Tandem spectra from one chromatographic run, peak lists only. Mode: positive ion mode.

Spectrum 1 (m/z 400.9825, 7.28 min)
# ProductMz, height
383.2301, 100
371.2599, 30
385.9157, 25
365.1816, 21
382.4697, 20
281.2342, 18
384.1718, 17
300.1470, 16
355.2233, 16
341.1808, 12
287.0615, 12
299.2038, 11
392.0647, 11
357.1024, 10

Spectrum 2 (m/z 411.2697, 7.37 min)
# ProductMz, height
393.2231, 100
365.1736, 28
394.2163, 20
369.1520, 13
367.2313, 9
375.2132, 9
351.1967, 9
265.1416, 9
383.1417, 8
369.9694, 8
297.1161, 7
355.1081, 6
261.1039, 5
307.0998, 5

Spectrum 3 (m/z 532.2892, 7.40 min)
# ProductMz, height
515.1844, 100
514.1729, 100
502.3146, 37
497.2336, 33
445.1743, 23
504.1041, 21
516.0253, 19
523.1107, 19
501.1934, 18
487.4484, 18
418.1984, 17
411.1424, 16
472.2404, 14
523.8253, 14

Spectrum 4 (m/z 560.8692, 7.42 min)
# ProductMz, height
543.2820, 100
158.8876, 54
542.3661, 46
544.2156, 32
531.4269, 24
447.1454, 21
552.3352, 20
424.9386, 20
551.5513, 18
517.3244, 18
530.3682, 14
525.1840, 14
515.3203, 13
498.2685, 11

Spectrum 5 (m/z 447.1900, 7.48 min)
# ProductMz, height
429.1893, 100
431.0775, 94
119.0521, 39
430.1311, 23
120.1049, 16
417.2077, 12
411.1707, 10
279.1906, 6
401.2861, 6
327.1594, 6
333.0225, 5
297.1677, 5
281.0982, 5
174.8940, 5

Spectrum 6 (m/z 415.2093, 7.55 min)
# ProductMz, height
119.0381, 100
295.0942, 28
397.1965, 14
277.0970, 8
126.9726, 6
279.1638, 5
133.0275, 5
247.0555, 3
398.0780, 3

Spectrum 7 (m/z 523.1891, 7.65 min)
# ProductMz, height
506.1378, 100
505.1735, 84
443.1932, 21
488.2414, 20
467.2218, 14
504.2713, 11
479.1946, 10
463.1416, 10
514.1707, 10
481.9725, 9
409.1289, 8
477.3393, 5
425.1530, 5
184.1177, 4

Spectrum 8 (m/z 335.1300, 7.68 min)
# ProductMz, height
241.0349, 100
317.2134, 92
265.2052, 43
318.2241, 14
275.2225, 12
307.1872, 11
299.2276, 10
303.2253, 9
293.2337, 8
213.1263, 8
291.1902, 8
289.0985, 8
293.9286, 8
261.1160, 8

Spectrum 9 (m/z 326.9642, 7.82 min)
# ProductMz, height
309.1464, 100
250.9819, 51
281.1320, 26
233.1069, 16
257.0847, 16
297.1191, 10
291.1985, 10
256.1202, 8
308.1600, 7
253.1334, 7
310.0960, 6
283.1536, 6
174.9697, 5
271.1234, 5

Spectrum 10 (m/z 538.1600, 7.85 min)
# ProductMz, height
521.1677, 100
520.1887, 49
505.1367, 25
519.4397, 10
522.0286, 8
283.0792, 8
477.8240, 7
496.9365, 7
281.0455, 6
529.0029, 6
495.2444, 4
503.2853, 4
282.0489, 3
433.2768, 3

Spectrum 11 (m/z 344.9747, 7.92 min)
# ProductMz, height
327.1540, 100
326.0851, 17
328.1713, 16
241.0346, 12
328.9602, 10
285.1368, 8
299.1972, 8
288.1911, 8
309.2310, 7
242.1187, 6
314.9553, 6
317.1612, 6
289.2843, 4
213.2245, 4

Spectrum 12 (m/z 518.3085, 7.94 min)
# ProductMz, height
501.2182, 100
500.3342, 52
442.2101, 45
483.2720, 32
431.2090, 23
472.1147, 20
477.9030, 18
518.3162, 17
474.4863, 14
476.6717, 13
510.0956, 13
455.2013, 13
488.3170, 13
508.9520, 12

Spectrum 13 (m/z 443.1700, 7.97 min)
# ProductMz, height
309.0679, 100
425.1602, 60
119.0302, 46
291.0428, 26
413.2175, 17
132.9793, 12
279.0636, 12
163.0192, 10
293.0565, 10
158.9157, 9
402.0114, 7
426.2184, 7
383.1438, 6
397.2088, 4

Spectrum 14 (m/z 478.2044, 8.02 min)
# ProductMz, height
461.0882, 100
119.0199, 73
251.1083, 50
279.0635, 45
361.1392, 39
462.1115, 39
397.1379, 38
419.0385, 15
343.0929, 13
365.1261, 10
449.2883, 9
435.1801, 8
463.0818, 7
443.2340, 6

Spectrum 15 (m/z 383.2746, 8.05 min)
# ProductMz, height
269.1301, 100
313.1706, 47
165.0761, 29
209.0494, 28
247.1462, 11
337.1990, 6
269.7591, 6
365.1787, 4

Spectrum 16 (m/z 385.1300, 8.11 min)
# ProductMz, height
303.0160, 100
270.1711, 14
220.9492, 12
314.2007, 9
269.1427, 8
367.2182, 6
165.0714, 4
210.1160, 3
313.2050, 3
209.0840, 3

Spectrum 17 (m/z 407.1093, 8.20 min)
# ProductMz, height
325.0294, 100
389.1808, 36
390.2009, 6
398.3284, 6
363.1565, 6
242.9971, 6
361.2922, 5
347.2541, 4
351.1537, 4
337.3140, 3
371.1911, 3

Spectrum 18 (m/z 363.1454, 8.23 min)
# ProductMz, height
345.0651, 100
307.0938, 81
247.0311, 28
327.0197, 28
317.2106, 11
328.9998, 10
346.1549, 10
333.1649, 9
335.1672, 8
293.1327, 8
265.1508, 7
303.1577, 7
281.0687, 6
269.0758, 5

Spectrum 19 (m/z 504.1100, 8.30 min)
# ProductMz, height
487.1782, 100
486.2903, 12
469.2117, 7
385.1071, 6
431.2974, 5
485.4914, 4

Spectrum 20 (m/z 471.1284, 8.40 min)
# ProductMz, height
453.2181, 100
441.2784, 47
454.2508, 28
401.2590, 27
371.1859, 19
411.2649, 13
452.4880, 13
427.2847, 10
415.2349, 9
443.2478, 9
357.1665, 9
425.2593, 7
119.0526, 7
435.3181, 7

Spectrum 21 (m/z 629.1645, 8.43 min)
# ProductMz, height
573.1051, 100
393.0508, 30
493.0951, 22
341.2793, 20
342.2779, 16
611.3143, 13
449.1459, 10
574.0972, 7
612.2064, 6
515.0776, 3

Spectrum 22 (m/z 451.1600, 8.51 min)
# ProductMz, height
395.0887, 100
387.1779, 53
433.1662, 52
394.1061, 8
434.1682, 5
331.0868, 4

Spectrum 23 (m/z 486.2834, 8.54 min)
# ProductMz, height
469.2180, 100
468.2622, 100
413.0603, 57
399.1689, 23
477.1300, 22
477.9103, 19
451.2653, 19
404.1029, 17
357.0976, 14
397.2629, 10
470.2527, 10
456.1790, 10
429.2987, 9
426.3747, 9

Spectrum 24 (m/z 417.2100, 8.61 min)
# ProductMz, height
400.1700, 100
399.2037, 54
297.0996, 34
119.0517, 20
400.9733, 18
371.1388, 16
121.0485, 15
120.0986, 10
250.1788, 6
389.1875, 6
279.1390, 6
373.2868, 6
381.2447, 6
249.0608, 5

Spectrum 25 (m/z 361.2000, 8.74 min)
# ProductMz, height
316.1666, 100
343.1071, 39
184.1346, 34
183.1110, 21
315.2184, 18
326.9438, 9
298.1187, 7
344.1301, 7
333.0979, 7
253.1823, 5
291.2191, 4
317.1881, 4
305.1133, 4
252.0536, 3

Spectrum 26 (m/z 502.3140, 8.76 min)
# ProductMz, height
485.2409, 100
484.2409, 85
361.3199, 49
472.2391, 42
467.2578, 29
493.4273, 23
429.2205, 13
456.2328, 13
458.3188, 12
459.2445, 9
442.2304, 9
466.0626, 8
426.2418, 8
409.1864, 7

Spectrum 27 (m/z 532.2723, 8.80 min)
# ProductMz, height
497.2851, 100
515.2588, 84
441.1969, 27
459.1539, 13
514.3414, 13
413.1769, 8
453.2396, 7
397.2776, 4
303.2489, 3
415.2563, 3

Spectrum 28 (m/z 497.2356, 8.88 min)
# ProductMz, height
397.1813, 100
479.2223, 79
441.1340, 55
273.0436, 40
395.1617, 23
480.1694, 20
396.2270, 19
478.3290, 17
221.0768, 8
461.1243, 7
467.2191, 6
462.1707, 6
222.0850, 6
469.2608, 5

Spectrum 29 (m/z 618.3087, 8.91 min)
# ProductMz, height
583.2885, 100
601.2343, 91
600.1804, 59
507.3052, 12
560.2635, 11
609.4205, 10
504.1802, 10
565.3180, 9
582.2492, 9
555.3392, 9
486.1973, 8
487.1082, 7
527.2364, 6
483.0397, 6

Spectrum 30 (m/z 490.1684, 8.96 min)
# ProductMz, height
119.0491, 100
472.2007, 85
396.1268, 47
473.2334, 30
444.1737, 28
133.0040, 25
413.1399, 25
455.2014, 17
265.0746, 17
427.1867, 16
246.1139, 14
295.0472, 13
148.9694, 12
340.1373, 12

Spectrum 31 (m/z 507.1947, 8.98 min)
# ProductMz, height
490.1604, 100
427.1717, 41
489.2508, 14
472.1699, 11
490.7849, 6
451.1678, 4
477.1671, 3

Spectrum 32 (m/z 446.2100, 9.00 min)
# ProductMz, height
429.1871, 100
430.0822, 19
428.2262, 17
235.0754, 8
411.2771, 7
335.1405, 6

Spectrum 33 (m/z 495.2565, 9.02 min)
# ProductMz, height
327.1321, 100
477.2333, 26
395.2088, 19
209.0527, 11
221.0712, 5
478.1603, 4

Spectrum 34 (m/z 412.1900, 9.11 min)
# ProductMz, height
395.1378, 100
227.0196, 77
209.0542, 21
394.2796, 14
132.9971, 7
134.0020, 4
244.1233, 3

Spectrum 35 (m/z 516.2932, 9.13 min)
# ProductMz, height
499.1887, 100
498.2375, 67
460.2544, 58
481.1678, 32
459.2347, 21
473.2413, 15
480.3808, 12
429.2301, 12
456.2651, 11
470.2160, 11
507.0284, 9
497.5956, 9
375.2643, 8
488.1998, 7

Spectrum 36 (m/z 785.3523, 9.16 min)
# ProductMz, height
785.3621, 100
767.3199, 60
599.3985, 29
600.5388, 26
768.3220, 25
617.3934, 20
639.3210, 19
413.1400, 18
184.0008, 18
581.3235, 14
631.6743, 14
541.2328, 14
750.4274, 12
725.4550, 12

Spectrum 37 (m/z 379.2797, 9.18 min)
# ProductMz, height
265.1416, 100
309.1656, 54
361.1392, 17
333.2094, 13
303.1937, 13
286.0399, 6
362.0712, 5
233.0951, 4
349.2325, 4
343.2299, 3

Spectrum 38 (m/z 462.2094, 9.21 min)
# ProductMz, height
445.1628, 100
444.1258, 31
431.2407, 4
416.1928, 4
427.3136, 4

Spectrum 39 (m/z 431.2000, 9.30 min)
# ProductMz, height
119.0480, 100
134.9971, 86
413.1980, 47
281.1354, 33
311.1173, 21
319.0253, 20
295.0964, 19
320.1046, 16
320.8838, 15
267.1002, 13
412.2035, 11
280.1000, 11
279.0887, 10
133.0134, 9

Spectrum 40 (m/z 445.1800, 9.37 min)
# ProductMz, height
427.2029, 100
429.1014, 79
428.1773, 59
148.9981, 37
279.0863, 35
297.0963, 27
311.0943, 23
119.0271, 17
295.0919, 15
351.0508, 10
426.3266, 10
399.2014, 10
409.2172, 9
133.0902, 8

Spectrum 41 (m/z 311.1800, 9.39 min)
# ProductMz, height
293.1700, 100
255.1485, 59
237.1557, 26
293.8727, 7
255.7657, 4

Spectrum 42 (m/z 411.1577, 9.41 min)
# ProductMz, height
393.2052, 100
133.0052, 74
317.1023, 57
243.0562, 57
293.1265, 46
355.1740, 32
237.0647, 26
277.1492, 17
261.0790, 17
265.0912, 15
305.1005, 13
211.0493, 8
110.9883, 8
394.1750, 8

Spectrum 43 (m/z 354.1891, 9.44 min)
# ProductMz, height
191.0777, 100
336.1976, 75
337.1773, 61
265.1378, 46
319.2329, 13
267.1051, 13
318.2879, 12
175.1626, 10
298.1764, 8
103.1429, 7
308.2621, 7
294.1657, 7
326.1626, 6
149.0294, 6

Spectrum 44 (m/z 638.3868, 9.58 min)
# ProductMz, height
621.3669, 100
620.3878, 41
603.2327, 26
578.3928, 11
439.3343, 10
547.2016, 8
582.3514, 7
453.2755, 6
629.3849, 6
583.3321, 4
545.3266, 4
595.2220, 4
525.1404, 4
544.1844, 4

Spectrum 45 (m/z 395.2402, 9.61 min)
# ProductMz, height
221.0641, 100
277.1227, 38
339.1444, 38
201.0295, 15
377.1797, 13
347.1865, 9
295.1451, 8
203.0442, 6
83.0584, 4
175.0551, 4
85.0384, 4
101.0361, 4
239.0582, 3

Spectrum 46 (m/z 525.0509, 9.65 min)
# ProductMz, height
507.2349, 100
506.2512, 47
508.1837, 43
433.0264, 27
479.1646, 13
489.2936, 12
481.1937, 12
469.1190, 12
451.2653, 9
413.2092, 9
465.3268, 8
495.2748, 8
490.2745, 8
453.2482, 8

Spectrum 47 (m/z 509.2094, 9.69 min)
# ProductMz, height
492.2015, 100
491.2471, 94
453.1917, 54
381.1500, 39
424.1841, 26
474.1984, 20
481.3864, 12
463.3715, 10
409.3324, 9
490.5449, 8
479.2786, 8
465.2499, 7
473.2745, 6
477.3980, 5

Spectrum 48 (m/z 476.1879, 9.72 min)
# ProductMz, height
119.0420, 100
430.2152, 80
399.1839, 35
251.1447, 32
459.2205, 31
413.1944, 31
458.2196, 29
279.0898, 26
420.2426, 24
356.0782, 21
267.1153, 14
441.2005, 11
133.0081, 8
223.1607, 8

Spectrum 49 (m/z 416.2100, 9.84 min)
# ProductMz, height
119.0400, 100
120.0385, 58
305.0704, 30
296.0818, 24
398.2079, 20
295.0643, 18
399.1529, 13
126.9886, 9
213.0332, 8
278.0680, 7
397.2012, 6
133.0248, 6
277.0798, 5
199.0367, 4

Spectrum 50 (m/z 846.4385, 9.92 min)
# ProductMz, height
415.2132, 100
661.6474, 79
432.2610, 71
828.4158, 47
811.5145, 27
586.6666, 23
829.4476, 17
564.4446, 14
459.3262, 12
507.2820, 11
283.0427, 11
421.3176, 9
601.2465, 9
755.4981, 9

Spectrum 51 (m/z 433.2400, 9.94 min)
# ProductMz, height
416.1918, 100
415.1689, 49
236.0498, 16
320.9092, 15
235.0347, 15
377.0923, 9
387.2746, 9
322.8643, 7
397.1403, 7
363.2652, 6
299.1118, 5
405.1518, 5
401.2015, 5
391.1650, 4

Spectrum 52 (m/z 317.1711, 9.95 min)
# ProductMz, height
299.1277, 100
261.0684, 22
271.1112, 21
279.1467, 13
289.1067, 10
281.2198, 7
197.0579, 5
298.2659, 5
300.1094, 4
247.1550, 3
275.1034, 3

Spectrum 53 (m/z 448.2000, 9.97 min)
# ProductMz, height
431.2143, 100
430.2382, 25
309.0912, 13
239.1195, 12
439.3381, 9
413.2103, 8
334.1320, 6
429.2729, 5
432.1864, 5

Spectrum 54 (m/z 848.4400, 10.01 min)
# ProductMz, height
830.2881, 100
831.3022, 91
649.5282, 85
813.4342, 61
663.6324, 56
715.2991, 33
747.5184, 32
785.3876, 30
767.2968, 26
714.4568, 23
749.3947, 23
795.5019, 22
761.3353, 22
433.2417, 21

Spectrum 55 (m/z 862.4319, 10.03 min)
# ProductMz, height
844.5086, 100
862.4277, 90
827.4183, 75
845.4033, 55
677.6295, 49
651.6629, 45
816.3776, 23
826.4927, 19
695.3749, 17
818.2969, 16
663.5286, 16
809.4597, 14
846.3232, 13
819.3984, 11

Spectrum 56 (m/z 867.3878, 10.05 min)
# ProductMz, height
437.1538, 100
849.3923, 22
850.4116, 8
585.5055, 8
453.1428, 7
607.6152, 7
807.4406, 6
832.3749, 4
682.6107, 4
831.4388, 3

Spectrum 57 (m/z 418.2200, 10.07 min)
# ProductMz, height
119.0396, 100
120.0251, 91
401.1676, 48
400.2150, 39
298.0808, 33
121.0353, 30
297.0969, 25
280.1394, 9
255.1179, 9
399.3308, 8
296.0582, 8
279.0741, 7
126.9833, 6
383.1526, 6

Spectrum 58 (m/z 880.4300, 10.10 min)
# ProductMz, height
665.2106, 100
845.4339, 65
863.5035, 61
450.3019, 51
862.3937, 40
793.7008, 23
745.3176, 19
711.3216, 15
809.5432, 14
827.5611, 13
820.4454, 11
695.6703, 11
807.3361, 11
785.6172, 11

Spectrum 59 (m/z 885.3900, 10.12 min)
# ProductMz, height
454.1725, 100
455.1773, 76
453.1758, 64
625.5276, 44
282.9438, 12
867.3353, 11
868.3984, 10
624.6178, 5
603.5805, 5

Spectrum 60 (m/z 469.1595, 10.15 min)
# ProductMz, height
319.1273, 100
451.2347, 11
321.0912, 8

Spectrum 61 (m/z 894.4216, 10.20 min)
# ProductMz, height
876.4556, 100
859.4221, 79
877.4779, 67
709.5860, 34
612.5563, 30
611.5288, 29
759.4135, 28
834.4624, 22
634.5529, 20
760.2710, 20
463.2652, 19
633.5588, 18
282.9696, 18
782.3868, 16

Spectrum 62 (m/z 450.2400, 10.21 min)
# ProductMz, height
433.1812, 100
432.3116, 24
383.0496, 11
394.1147, 9
415.2003, 7
383.6795, 6
299.1113, 4
431.2194, 4
404.1785, 3
393.1601, 3

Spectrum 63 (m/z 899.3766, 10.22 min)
# ProductMz, height
881.3609, 100
453.1755, 82
639.5363, 65
882.2987, 40
823.3454, 21
864.4094, 20
855.5045, 20
836.4716, 19
700.1508, 19
814.3359, 17
856.3952, 17
714.5123, 17
812.5218, 17
469.3362, 17

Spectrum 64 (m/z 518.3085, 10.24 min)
# ProductMz, height
483.2731, 100
501.2311, 89
500.2533, 50
465.1378, 14
462.2726, 10
297.0287, 8
472.2493, 7
431.1943, 7
442.1973, 6
499.2496, 6
488.2363, 6
461.3394, 4
184.0305, 4
502.1050, 4

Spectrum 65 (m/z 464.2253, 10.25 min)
# ProductMz, height
353.0720, 100
447.2227, 66
446.1640, 55
429.2251, 47
408.1702, 14
247.0249, 12
297.1541, 12
213.0598, 8
420.3076, 7
394.3317, 6
418.3452, 5
432.0138, 4
436.2729, 4
422.3078, 4

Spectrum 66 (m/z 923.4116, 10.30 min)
# ProductMz, height
905.4968, 100
663.5816, 66
888.4545, 20
775.4202, 18
906.4770, 17
773.3397, 14
879.5454, 13
493.2640, 12
649.7455, 12
627.5659, 12
863.7738, 9
893.5837, 8
574.3631, 7
453.2209, 7

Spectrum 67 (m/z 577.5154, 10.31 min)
# ProductMz, height
265.1968, 100
560.2650, 63
559.2502, 47
239.1749, 42
321.3012, 29
247.1906, 21
503.4924, 19
237.1706, 17
542.3628, 13
487.1364, 13
135.0753, 9
521.3915, 8
149.0211, 8
123.0511, 7

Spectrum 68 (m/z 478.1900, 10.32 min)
# ProductMz, height
432.1932, 100
119.0310, 73
460.1770, 71
461.1847, 58
120.0456, 44
415.1811, 30
358.0887, 19
253.1008, 17
251.0894, 15
281.1305, 12
252.1196, 12
328.1087, 11
443.2093, 11
280.0823, 10

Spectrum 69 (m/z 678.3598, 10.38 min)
# ProductMz, height
661.4333, 100
493.2782, 23
660.2766, 18
184.0215, 13
643.3185, 6

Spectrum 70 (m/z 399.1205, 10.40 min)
# ProductMz, height
381.2226, 100
119.0612, 39
297.1459, 35
249.1255, 32
299.1284, 26
285.1179, 26
329.1484, 18
187.1115, 16
363.2327, 13
353.1776, 12
133.0575, 11
382.2022, 10
213.0348, 9
371.2595, 6

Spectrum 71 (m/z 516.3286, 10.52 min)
# ProductMz, height
499.2932, 100
498.2721, 31
481.3210, 21
375.2435, 15
415.3162, 12
486.2572, 8
293.1749, 6
460.3567, 6
470.1928, 6
456.1650, 5
382.1836, 4
138.0054, 3
416.3324, 3

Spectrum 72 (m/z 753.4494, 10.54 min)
# ProductMz, height
693.4494, 100
736.4766, 87
339.1889, 69
293.1694, 24
233.1544, 20
735.4127, 18
279.2042, 14
718.4579, 7
709.3765, 5
437.1811, 5
737.4811, 4
619.4078, 4
707.3400, 3
723.4504, 3

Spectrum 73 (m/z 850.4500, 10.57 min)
# ProductMz, height
553.2672, 100
651.5541, 45
437.2397, 38
833.4547, 22
832.3446, 18
435.3137, 11
417.2633, 11
418.4475, 10
436.1625, 9
815.4464, 8
433.3624, 6
831.6422, 6
434.2374, 6
415.2802, 5

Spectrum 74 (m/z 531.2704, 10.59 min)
# ProductMz, height
411.1744, 100
307.0591, 70
235.0987, 66
397.1776, 53
119.0371, 33
133.0111, 32
243.0482, 31
279.0690, 15
261.0763, 11
237.1426, 9
247.0517, 6
217.0611, 6
199.0686, 5
157.0316, 4

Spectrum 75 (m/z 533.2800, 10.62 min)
# ProductMz, height
412.1627, 100
236.0826, 63
308.0704, 63
398.1798, 58
413.1646, 56
235.0775, 52
307.0502, 46
119.0196, 44
132.9948, 38
515.2533, 34
411.1498, 31
399.1686, 27
244.0296, 27
243.0256, 25

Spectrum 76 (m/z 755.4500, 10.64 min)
# ProductMz, height
738.4195, 100
737.3171, 75
341.1912, 35
695.5426, 35
555.2693, 28
720.4276, 20
340.3226, 20
339.2859, 19
683.4229, 18
709.4824, 18
294.1854, 16
691.4186, 15
595.4231, 15
719.3868, 13

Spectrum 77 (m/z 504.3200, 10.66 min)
# ProductMz, height
487.2725, 100
469.2617, 27
486.2572, 21
415.1911, 18
419.2065, 8
430.2166, 8
459.2663, 8
458.2863, 4
444.2769, 3

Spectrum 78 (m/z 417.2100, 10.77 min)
# ProductMz, height
119.0564, 100
120.0622, 70
297.1133, 25
121.0460, 20
296.1109, 18
127.0211, 8
279.1077, 7
132.9872, 5
278.0851, 4
128.0108, 4
91.0548, 4
295.0643, 4
134.0195, 4
280.1298, 3

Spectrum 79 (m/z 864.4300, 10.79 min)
# ProductMz, height
847.5452, 100
679.7012, 99
653.7268, 98
846.4676, 79
829.3243, 39
808.6091, 28
563.5425, 28
450.2845, 18
699.1825, 17
628.7511, 16
695.4036, 15
762.7135, 14
763.6443, 14
805.4465, 14

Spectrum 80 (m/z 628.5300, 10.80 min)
# ProductMz, height
341.2940, 100
611.1951, 66
342.2737, 64
269.1923, 6
203.1458, 4
610.4833, 3
270.1930, 3

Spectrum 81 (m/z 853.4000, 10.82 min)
# ProductMz, height
438.1846, 100
439.2038, 71
437.1650, 60
654.5879, 10
836.5197, 9
835.3506, 6
653.5856, 3

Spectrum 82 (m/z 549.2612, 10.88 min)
# ProductMz, height
532.2319, 100
514.2363, 58
531.2764, 32
488.2482, 19
489.2586, 6
519.2618, 5
381.2094, 5
503.2231, 5
470.2904, 5
513.3092, 4
461.0405, 4
521.2909, 3

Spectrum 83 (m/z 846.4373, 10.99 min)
# ProductMz, height
415.2328, 100
432.2750, 98
811.5432, 24
661.6219, 18
828.8267, 10
592.2704, 8
605.5884, 8
827.3781, 7
295.1483, 7
717.3403, 6
236.1403, 6
637.3450, 6
707.3853, 5
397.1152, 5

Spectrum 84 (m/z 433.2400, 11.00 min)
# ProductMz, height
416.2109, 100
209.0809, 14
415.2482, 12
265.1795, 6
299.1915, 6
377.1863, 3
298.1221, 3

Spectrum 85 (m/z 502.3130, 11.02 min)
# ProductMz, height
485.3151, 100
429.2688, 17
484.3006, 17
415.2745, 15
467.2623, 8
361.3441, 6
373.2029, 5
428.3843, 4
447.1819, 4
472.2759, 3
483.4137, 3
411.2908, 3

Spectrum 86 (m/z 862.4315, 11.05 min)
# ProductMz, height
827.5211, 100
677.6496, 91
651.5850, 65
844.4604, 64
845.4416, 34
775.6275, 33
789.3454, 23
826.3762, 22
633.8412, 17
806.7142, 13
804.5836, 13
799.3924, 12
763.5897, 11
764.7028, 11

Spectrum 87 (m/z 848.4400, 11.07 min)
# ProductMz, height
747.5024, 100
416.2822, 74
415.1880, 54
649.6206, 49
417.2191, 48
831.3698, 41
813.4626, 33
830.4714, 32
221.9802, 29
434.1799, 16
627.6130, 15
663.5913, 15
432.3749, 13
629.3420, 12

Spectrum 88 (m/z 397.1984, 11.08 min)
# ProductMz, height
119.0470, 100
263.1057, 16
283.1186, 13
327.1261, 6
133.0057, 5
277.0716, 5
247.0771, 4
379.2027, 4

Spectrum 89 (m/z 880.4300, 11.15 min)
# ProductMz, height
862.4233, 100
793.6144, 94
863.3491, 56
845.4072, 53
695.6312, 22
834.4993, 18
817.4459, 15
578.5200, 13
779.4177, 11
836.5619, 11
844.4817, 11
743.4558, 10
605.6848, 10
437.2372, 9

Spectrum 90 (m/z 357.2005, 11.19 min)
# ProductMz, height
213.0383, 100
339.1704, 93
195.0523, 77
266.0586, 63
184.0525, 63
321.1674, 22
269.0787, 17
223.0624, 16
301.1183, 13
238.0568, 12
311.1685, 10
126.0737, 10
297.0987, 10
284.1573, 8

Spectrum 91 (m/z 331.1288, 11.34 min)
# ProductMz, height
275.0556, 100
175.0016, 56
313.1497, 33
231.0473, 33
226.9911, 8
83.0592, 8
312.2124, 6
293.1856, 6
180.9793, 5
303.2274, 5
285.1440, 5
295.1860, 4
271.1280, 3
101.0534, 3

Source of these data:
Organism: Homo sapiens
Acquired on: LTQ Orbitrap Velos
Preparation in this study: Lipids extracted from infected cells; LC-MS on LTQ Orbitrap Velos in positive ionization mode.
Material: cells
Treatment: icSARS-CoV infection
Strain: 2B4
Time: 0 h post-infection
Method: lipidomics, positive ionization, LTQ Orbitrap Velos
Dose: MOI 5
Project: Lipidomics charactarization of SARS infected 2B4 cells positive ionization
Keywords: proteomics
